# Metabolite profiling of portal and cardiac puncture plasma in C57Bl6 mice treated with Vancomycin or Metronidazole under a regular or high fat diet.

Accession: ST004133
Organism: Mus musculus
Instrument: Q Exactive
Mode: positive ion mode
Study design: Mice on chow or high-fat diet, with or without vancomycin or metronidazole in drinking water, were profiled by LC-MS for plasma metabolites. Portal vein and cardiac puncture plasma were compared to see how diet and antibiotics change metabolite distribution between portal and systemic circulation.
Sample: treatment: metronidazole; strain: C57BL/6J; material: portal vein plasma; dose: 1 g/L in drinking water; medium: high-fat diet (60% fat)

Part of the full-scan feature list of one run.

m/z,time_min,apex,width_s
319.109,6.31,6.2e5,3
129.020,6.31,3.1e5,2
87.055,6.31,2.5e5,5
114.091,6.31,2.3e5,5
400.026,6.31,2.0e5,2
399.033,6.31,1.8e5,2
133.060,6.32,1.2e6,4
123.091,6.32,2.1e5,8
286.272,6.32,4.6e5,3
126.028,6.32,2.9e5,3
173.200,6.32,2.8e5,9
503.293,6.33,9.0e5,3
169.985,6.33,8.6e5,3
163.132,6.33,7.9e5,21
217.071,6.33,4.5e5,4
240.179,6.33,2.5e5,4
230.063,6.33,1.8e5,3
146.153,6.33,1.8e5,2
115.122,6.34,1.8e5,3
467.295,6.34,1.7e5,4
102.127,6.34,1.3e6,5
195.122,6.34,1.0e6,18
141.065,6.34,5.1e5,3
239.147,6.34,4.2e5,18
257.094,6.34,3.0e5,3
100.075,6.34,2.2e5,3
111.091,6.34,1.9e5,4
344.225,6.34,1.7e5,3
130.060,6.34,1.7e5,7
173.164,6.35,7.4e5,3
132.101,6.35,4.1e5,4
438.295,6.35,3.6e5,3
80.020,6.35,2.6e5,11
457.310,6.35,1.8e5,3
327.065,6.35,1.6e6,4
142.158,6.35,2.3e5,3
605.918,6.35,1.9e5,2
126.054,6.35,1.8e5,1
476.303,6.36,1.1e6,4
196.153,6.36,1.9e5,5
